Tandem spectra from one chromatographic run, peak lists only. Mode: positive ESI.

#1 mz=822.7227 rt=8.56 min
188.056;8 214.071;5 236.110;62 237.114;8 275.086;9 293.098;100 293.131;90 294.101;13 294.134;17 295.103;4 295.131;6 311.108;23 332.108;10 380.163;17 398.175;13 506.194;11 507.195;5 512.171;4 524.206;5 530.179;9 567.211;47 568.212;13 569.207;4 585.221;73 586.224;28 587.221;11 603.230;15 804.297;4

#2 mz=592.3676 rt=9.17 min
250.252;5 262.253;32 263.257;5 280.264;100 281.267;21 298.277;4 322.273;5 412.305;5 430.314;6 442.316;17 443.322;10 460.328;5 461.331;6 592.364;7

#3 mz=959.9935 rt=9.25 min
163.061;6 203.180;8 207.174;5 215.180;5 217.195;7 219.174;5 221.190;5 233.190;6 236.111;6 247.205;9 315.268;5 321.081;10 339.092;7 383.330;5 405.351;15 423.362;100 424.365;36 425.368;7 441.372;96 442.375;35 443.379;5 581.381;5 599.392;26 600.395;8 617.403;5

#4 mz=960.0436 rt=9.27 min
163.061;6 177.039;5 203.179;7 217.195;11 219.174;6 247.206;8 315.268;5 321.080;8 339.091;7 365.317;4 383.330;5 384.331;4 405.351;12 423.361;95 424.365;27 437.341;6 441.372;100 442.375;36 443.376;8 455.349;17 456.348;7 581.379;6 599.391;22 600.395;10 617.403;5

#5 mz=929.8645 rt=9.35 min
177.039;5 201.168;5 203.179;9 217.194;6 221.189;5 222.192;5 247.206;12 261.220;7 315.268;9 329.282;9 339.095;7 383.329;12 384.334;8 405.349;10 406.354;5 411.357;6 423.361;91 424.365;40 425.366;8 441.371;100 442.376;43 443.378;6 581.381;7 599.393;25 600.400;12 617.399;7 630.327;6 760.036;6

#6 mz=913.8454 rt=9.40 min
159.029;4 177.165;4 203.181;7 207.175;5 215.179;9 217.195;5 221.191;9 247.205;4 248.208;4 262.221;4 305.086;15 313.254;6 315.268;4 323.097;5 405.350;16 423.361;82 424.364;27 425.367;6 441.371;100 442.375;35 599.390;23 600.394;11 617.404;7

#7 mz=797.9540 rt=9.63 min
163.060;7 177.164;5 189.165;4 193.160;5 203.179;13 217.194;9 221.189;10 229.195;4 233.190;9 247.205;9 315.267;5 329.282;5 383.330;8 405.350;13 406.356;5 411.359;5 423.361;100 424.364;32 425.367;5 441.371;85 442.374;30 443.378;6 599.392;12 600.396;5

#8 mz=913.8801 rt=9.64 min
203.180;6 217.194;7 219.174;5 221.189;7 225.076;5 247.206;6 279.106;5 305.086;5 315.268;5 383.330;7 405.350;10 423.361;88 424.365;28 425.368;5 441.372;100 442.376;33 443.378;6 599.392;16 600.396;7

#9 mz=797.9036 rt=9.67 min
163.061;5 203.180;9 205.158;4 215.178;4 217.195;9 219.174;4 221.190;9 229.195;4 233.191;8 247.206;7 315.266;7 365.320;4 383.329;8 405.350;11 406.353;5 411.362;5 423.362;100 424.364;36 425.368;5 441.372;91 442.374;32 443.379;5 599.392;15 600.396;6

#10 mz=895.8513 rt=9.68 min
203.180;7 205.195;5 207.174;6 225.075;4 229.194;9 231.211;5 243.084;4 269.227;4 279.107;4 305.087;5 315.273;4 365.320;7 393.350;5 405.350;20 406.355;7 423.360;100 424.364;34 425.369;6 441.372;17 442.375;6 581.384;12 582.383;5 599.390;9 600.393;6 617.398;4

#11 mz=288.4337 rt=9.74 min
288.290;100

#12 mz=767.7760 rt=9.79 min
189.165;4 193.158;5 201.163;4 203.180;9 207.173;5 215.180;5 217.194;9 219.175;6 221.189;8 229.194;4 233.190;8 236.110;10 237.115;5 243.213;4 247.205;9 293.131;5 315.268;9 383.329;7 405.350;12 406.352;5 411.360;4 423.361;100 424.364;30 441.371;80 442.375;32 443.378;10 599.391;14

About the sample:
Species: Sorangium cellulosum
Instrument: maXis 4G
Sample: strain: So ceGT47; extract: culture extract; medium: M medium; method: auto-MS2
Project: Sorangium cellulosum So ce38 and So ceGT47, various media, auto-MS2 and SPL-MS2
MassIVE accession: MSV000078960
